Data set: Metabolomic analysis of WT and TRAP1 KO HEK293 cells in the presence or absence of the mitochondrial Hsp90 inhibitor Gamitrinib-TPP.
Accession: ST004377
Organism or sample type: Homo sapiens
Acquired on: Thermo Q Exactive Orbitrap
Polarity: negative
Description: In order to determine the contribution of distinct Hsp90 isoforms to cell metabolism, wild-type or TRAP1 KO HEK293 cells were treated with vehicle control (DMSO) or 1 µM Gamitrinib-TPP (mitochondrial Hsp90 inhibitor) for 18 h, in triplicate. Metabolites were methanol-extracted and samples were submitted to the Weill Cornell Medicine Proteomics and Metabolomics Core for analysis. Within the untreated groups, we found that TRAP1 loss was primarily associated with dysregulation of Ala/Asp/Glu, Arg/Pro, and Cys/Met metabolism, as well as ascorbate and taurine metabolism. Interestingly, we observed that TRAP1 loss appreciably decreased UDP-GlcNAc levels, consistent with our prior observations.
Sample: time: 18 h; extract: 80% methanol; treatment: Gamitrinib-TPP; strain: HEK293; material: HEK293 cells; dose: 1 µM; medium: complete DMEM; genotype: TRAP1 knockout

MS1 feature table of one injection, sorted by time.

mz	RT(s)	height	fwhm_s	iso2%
306.033	481	2.5e4	6	-
89.021	482	3.0e5	12	-
89.046	482	1.4e5	5	-
188.036	482	1.1e5	17	-
244.032	482	6.7e4	17	-
394.053	482	6.2e4	17	-
192.034	482	4.6e4	10	-
216.031	482	3.6e4	15	-
342.060	482	2.9e4	5	-
352.105	482	2.8e4	138	-
219.078	482	2.7e4	15	-
97.004	482	2.6e4	30	-
319.077	484	1.9e5	13	-
206.002	484	1.6e5	17	-
322.009	484	7.8e4	13	-
114.024	484	4.3e4	8	-
232.026	484	4.2e4	21	-
315.096	484	3.9e4	10	-
149.043	484	3.9e4	10	-
270.039	484	3.7e4	15	-
336.011	484	3.0e4	10	-
454.062	484	2.5e4	10	-
470.038	484	2.5e4	12	-
149.041	484	2.5e4	10	-
290.056	484	2.4e4	15	-
253.031	485	1.8e5	22	-
260.057	485	1.7e5	13	-
312.050	485	1.2e5	17	-
124.004	485	9.5e4	10	-
211.020	485	8.6e4	22	-
210.932	485	7.0e4	44	-
289.985	485	5.5e4	13	-
89.017	485	4.8e4	18	-
293.144	485	3.1e4	17	-
275.013	485	2.8e4	18	-
151.043	485	2.5e4	13	-
129.017	486	1.9e5	18	-
208.935	486	1.5e5	51	-
283.041	486	1.2e5	14	-
261.047	486	7.2e4	13	-
71.014	486	6.5e4	18	-
359.027	486	4.7e4	14	-
142.026	486	4.7e4	35	-
133.052	486	3.4e4	38	-
476.056	486	3.2e4	13	-
270.976	488	2.4e5	15	-
146.983	488	1.3e5	17	-
217.012	488	8.7e4	13	-
192.998	488	7.8e4	15	-
277.024	488	7.7e4	14	-
313.052	488	6.6e4	12	-
290.983	488	5.4e4	13	-
156.042	488	2.5e4	73	-
192.002	488	2.5e4	6	-
434.046	488	2.5e4	14	-
115.021	489	2.2e5	19	-
233.021	489	2.0e5	18	-
247.014	489	2.0e5	19	-
179.056	489	1.6e5	13	-
287.990	489	1.6e5	15	-
157.012	489	1.4e5	18	-
221.012	489	1.2e5	17	-
133.031	489	8.9e4	21	-
269.979	489	7.6e4	14	-
125.001	489	7.1e4	12	-
241.031	489	5.7e4	13	-
216.013	489	3.6e4	114	-
395.055	489	2.8e4	12	-
231.036	490	1.4e5	18	-
105.019	490	1.3e5	152	-
185.012	490	9.4e4	13	-
114.024	490	6.8e4	10	-
329.017	490	5.8e4	22	-
365.044	490	4.3e4	14	-
336.899	490	3.9e4	72	-
411.019	490	3.5e4	23	-
173.007	490	2.6e4	9	-
93.021	490	2.6e4	23	-
291.057	490	2.4e4	8	-
335.034	491	7.0e4	22	-
313.039	491	6.3e4	23	-
211.009	491	6.0e4	15	-
148.980	491	5.5e4	15	-
262.990	491	5.1e4	10	-
343.050	491	3.7e4	17	-
403.000	491	3.5e4	30	-
271.975	491	2.8e4	14	-
174.002	493	2.2e5	16	-
276.992	493	2.9e4	22	-
102.031	493	2.8e4	102	-
89.022	494	3.6e5	7	-
89.047	494	1.6e5	13	-
89.029	494	1.2e5	13	-
89.046	494	9.8e4	9	-
171.015	494	4.7e4	21	-
293.023	494	3.8e4	25	-
103.040	495	2.7e5	167	-
89.034	495	5.7e4	13	-
162.023	495	3.0e4	13	-
146.046	497	1.3e5	18	-
124.004	497	9.4e4	12	-
344.958	497	4.7e4	26	-
395.042	497	2.8e4	22	-
218.103	498	6.0e4	11	-
114.024	498	5.0e4	4	-
233.979	498	3.0e4	21	-
103.004	498	2.7e4	27	-
155.010	498	2.4e4	18	-
121.944	498	2.4e4	14	-
119.947	499	9.0e4	25	-
141.011	499	8.1e4	22	-
225.995	499	4.0e4	17	-
360.990	499	3.7e4	21	-
302.948	499	3.3e4	25	-
492.991	499	2.5e4	13	-
345.016	501	1.1e5	31	-
381.009	501	9.3e4	24	-
146.082	501	7.0e4	15	-
463.012	501	5.9e4	20	-
410.988	501	5.4e4	26	-
447.035	501	5.3e4	18	-
320.997	501	4.5e4	26	-
155.035	501	2.8e4	31	-
280.978	501	2.7e4	17	-
220.991	501	2.4e4	20	-
387.026	502	1.3e5	30	-
154.947	502	1.1e5	29	-
101.981	502	7.8e4	20	-
469.029	502	4.8e4	29	-
314.982	502	2.8e4	26	-
338.999	502	2.8e4	15	-
529.037	502	2.5e4	8	-
145.971	502	2.5e4	17	-
235.954	503	1.8e5	24	-
299.006	503	1.5e5	23	-
263.013	503	1.4e5	32	-
368.977	503	4.1e4	21	-
336.964	503	4.1e4	21	-
427.018	503	3.6e4	31	-
545.015	503	2.8e4	18	-
305.023	505	2.8e5	71	-
283.029	505	1.4e5	21	15
328.984	505	9.0e4	30	-
262.955	505	8.0e4	31	-
365.032	505	7.7e4	21	-
236.992	505	5.7e4	25	-
352.946	505	2.7e4	18	-
352.105	505	2.5e4	26	-
270.935	506	3.1e4	25	-
270.943	506	2.9e4	21	-
307.998	506	2.5e4	18	-
232.925	507	1.9e5	5	-
235.039	507	4.6e4	13	-
236.004	507	4.5e4	13	-
116.066	507	3.5e4	9	-
148.970	507	3.2e4	14	-
314.928	507	3.1e4	18	-
140.973	507	3.0e4	53	-
201.049	508	1.8e5	9	-
214.022	508	6.6e4	14	-
116.067	508	5.0e4	14	-
255.133	508	4.5e4	9	-
306.027	508	2.5e4	20	-
124.004	510	8.4e4	9	-
141.023	510	8.1e4	196	-
174.030	510	6.6e4	10	-
278.987	510	4.4e4	27	-
362.081	510	3.7e4	9	-
422.090	510	3.0e4	9	-
176.027	510	2.5e4	8	-
149.061	510	2.4e4	25	-
280.078	511	1.2e5	11	-
199.034	511	7.6e4	8	-
253.117	511	4.8e4	6	-
356.064	511	3.9e4	14	-
340.086	511	3.9e4	10	-
438.067	511	3.2e4	7	-
116.079	511	2.9e4	10	-
212.060	512	8.7e4	14	-
274.061	512	5.1e4	11	-
172.015	512	3.1e4	14	-
122.033	512	2.7e4	158	-
196.059	514	2.5e5	20	-
267.096	514	1.2e5	9	-
278.062	514	8.8e4	10	-
141.011	514	8.6e4	25	-
152.002	514	6.9e4	17	-
214.049	514	4.2e4	14	-
338.071	514	3.2e4	8	-
436.051	514	2.8e4	6	-
155.010	515	4.1e5	5	-
202.026	515	1.1e5	163	-
265.081	515	1.1e5	21	-
211.082	515	7.0e4	18	-
396.026	515	4.9e4	10	-
256.068	515	3.4e4	20	-
354.048	515	3.3e4	14	-
228.018	515	2.6e4	59	-
117.069	516	6.2e4	11	-
94.972	517	2.2e5	271	-
117.056	517	2.1e5	158	-
217.083	517	1.9e5	15	-
525.069	517	5.5e4	18	-
127.998	519	1.9e5	10	-
128.073	519	1.7e5	16	-
128.028	519	1.5e5	12	-
286.025	519	1.1e5	20	-
227.961	519	5.6e4	14	-
272.045	519	4.4e4	5	-
116.040	519	3.2e4	11	-
364.038	519	3.1e4	6	-
280.104	520	2.5e5	12	-
295.034	520	1.9e5	13	-
443.066	520	1.4e5	18	-
301.042	520	1.2e5	15	-
270.047	520	8.5e4	20	-
337.019	520	6.7e4	12	-
303.000	520	5.5e4	6	-
187.038	520	5.3e4	21	-
191.031	520	4.6e4	10	-
597.086	520	4.2e4	7	-
115.023	520	3.8e4	82	-
323.024	520	3.5e4	11	-
278.026	520	3.2e4	23	-
116.080	520	2.7e4	20	-
129.032	521	2.9e5	15	-
581.112	521	1.4e5	7	-
512.087	521	1.3e5	14	-
446.058	521	9.7e4	10	-
383.045	521	8.7e4	15	-
377.037	521	6.6e4	12	-
247.994	521	5.3e4	20	-
327.997	521	4.9e4	15	-
142.026	521	4.6e4	6	-
399.019	521	4.2e4	14	-
663.117	521	3.5e4	10	-
421.071	521	3.1e4	11	-
424.068	521	3.1e4	5	-
588.075	521	3.0e4	10	-
490.093	521	2.5e4	7	-
361.063	522	3.7e5	15	-
105.019	522	1.5e5	32	-
226.012	522	1.1e5	22	-
164.012	522	6.8e4	14	-
355.046	522	5.9e4	11	-
339.068	522	5.4e4	11	-
732.142	522	4.6e4	9	-
506.070	522	4.0e4	6	-
459.040	522	3.7e4	16	-
528.061	522	3.3e4	7	-
176.056	522	3.3e4	16	-
534.070	522	2.5e4	10	-
419.022	522	2.4e4	13	-
292.042	524	4.0e5	24	-
128.072	524	8.1e4	13	-
437.049	524	4.9e4	14	-
594.093	524	4.8e4	14	-
267.997	524	4.1e4	20	-
452.066	524	3.9e4	11	-
488.043	524	3.2e4	9	-
465.048	524	3.0e4	18	-
519.052	524	2.9e4	15	-
144.981	524	2.7e4	81	-
128.039	525	4.0e5	12	-
128.042	525	2.8e5	11	-
224.023	525	1.4e5	22	-
135.045	525	1.2e5	27	-
128.045	525	8.6e4	14	-
308.016	525	4.9e4	23	-
91.030	525	4.7e4	111	-
339.123	525	2.5e4	15	-
444.069	525	2.5e4	14	-
208.029	526	1.0e5	11	-
91.004	526	2.7e4	17	-
131.010	526	2.5e4	9	-
196.023	527	1.1e5	22	-
368.028	527	7.0e4	23	-
352.050	527	3.9e4	23	-
168.078	527	2.5e4	10	-
169.051	527	2.4e4	10	-
150.017	529	3.8e5	24	-
185.994	529	3.3e5	25	-
232.020	529	1.8e5	23	-
374.045	529	1.5e5	25	-
314.024	529	1.1e5	24	-
212.018	529	7.7e4	24	-
272.013	529	5.4e4	24	-
329.997	529	4.2e4	13	-
450.031	529	4.1e4	19	-
390.019	529	3.3e4	23	-
212.999	529	3.2e4	143	-
187.991	530	1.1e5	25	-
310.097	530	8.2e4	17	-
456.048	530	7.4e4	17	-
434.053	530	3.0e4	13	-
287.987	530	2.6e4	23	-
303.997	531	3.9e4	18	-
379.978	531	2.9e4	8	-
253.050	533	3.8e4	14	-
237.092	533	3.6e4	18	-
297.070	534	1.1e5	9	-
336.899	534	3.3e4	20	-
269.076	535	2.5e4	13	-
302.948	537	3.0e4	17	-
492.991	537	2.6e4	9	-
421.002	537	2.6e4	18	-
126.905	538	2.6e5	28	-
144.030	538	2.1e5	30	-
313.931	538	3.2e4	12	-
113.989	538	2.4e4	17	-
187.072	539	2.8e5	17	-
141.012	539	8.0e4	38	-
344.958	539	3.7e4	21	-
299.006	540	1.8e5	74	-
192.959	540	3.5e4	69	-
180.034	542	1.0e5	18	-
381.009	542	1.0e5	68	-
174.992	542	7.3e4	66	-
463.012	542	6.3e4	21	-
185.057	542	4.4e4	19	-
235.020	542	3.3e4	19	-
201.113	543	4.4e4	56	-
343.062	544	4.2e4	22	-
250.031	544	3.3e4	18	-
181.061	544	2.6e4	15	-
153.017	546	1.2e5	22	-
149.045	546	7.5e4	23	-
168.028	546	6.8e4	19	-
361.007	546	4.0e4	24	-
114.028	546	3.2e4	28	-
162.049	546	2.6e4	15	-
321.080	546	2.4e4	18	-
228.049	547	3.8e5	18	-
239.077	547	1.1e5	23	-
261.059	547	1.0e5	23	-
146.040	547	9.5e4	13	-
146.036	547	3.2e4	27	-
324.094	547	2.4e4	13	-
332.034	547	2.4e4	12	-
220.119	548	2.3e5	15	-
203.023	548	1.3e5	196	-
310.052	548	7.7e4	19	-
448.058	548	7.2e4	20	-
204.004	548	6.4e4	20	-
278.125	548	5.9e4	36	-
265.044	548	5.2e4	19	-
382.029	548	5.1e4	16	-
338.056	548	4.6e4	16	-
243.055	548	3.9e4	20	-
220.996	548	3.7e4	72	-
392.055	548	3.6e4	13	-
231.023	549	1.4e5	19	-
349.102	549	1.1e5	11	-
426.076	549	1.1e5	19	-
367.105	549	1.0e5	14	-
315.081	549	9.2e4	10	-
203.067	549	8.2e4	15	-
276.055	549	8.1e4	18	-
147.043	549	6.8e4	14	-
361.133	549	5.5e4	14	-
180.073	549	5.2e4	16	-
420.059	549	4.9e4	19	-
322.078	549	4.6e4	15	-
84.045	549	4.0e4	19	-
431.105	549	3.9e4	10	-
248.973	549	2.8e4	59	-
366.109	549	2.6e4	15	-
464.031	549	2.6e4	22	-
530.061	549	2.5e4	20	-
503.082	549	2.5e4	11	-
161.046	551	3.1e5	22	-
74.025	551	2.8e5	18	-
71.014	551	2.0e5	23	-
320.011	551	1.9e5	16	-
104.035	551	7.1e4	16	-
176.002	551	7.0e4	20	-
421.078	551	3.7e4	11	-
225.062	551	3.1e4	27	-
155.035	551	2.7e4	86	-
143.035	552	2.8e5	26	-
256.094	552	6.3e4	10	-
248.054	552	5.4e4	16	-
95.014	552	2.6e4	20	-
382.112	552	2.5e4	9	-
360.130	553	3.5e5	14	-
344.073	553	3.3e5	19	-
383.123	553	2.3e5	11	-
405.104	553	1.2e5	14	-
366.055	553	1.2e5	20	-
278.044	553	1.0e5	16	-
202.049	553	9.7e4	18	-
360.047	553	7.4e4	16	-
187.010	553	6.1e4	92	-
182.070	553	5.0e4	14	-
142.026	553	4.7e4	32	-
487.107	553	3.6e4	11	-
404.081	553	3.5e4	15	-
324.044	553	3.1e4	14	-
502.062	553	2.9e4	18	-
284.052	554	1.4e5	19	-
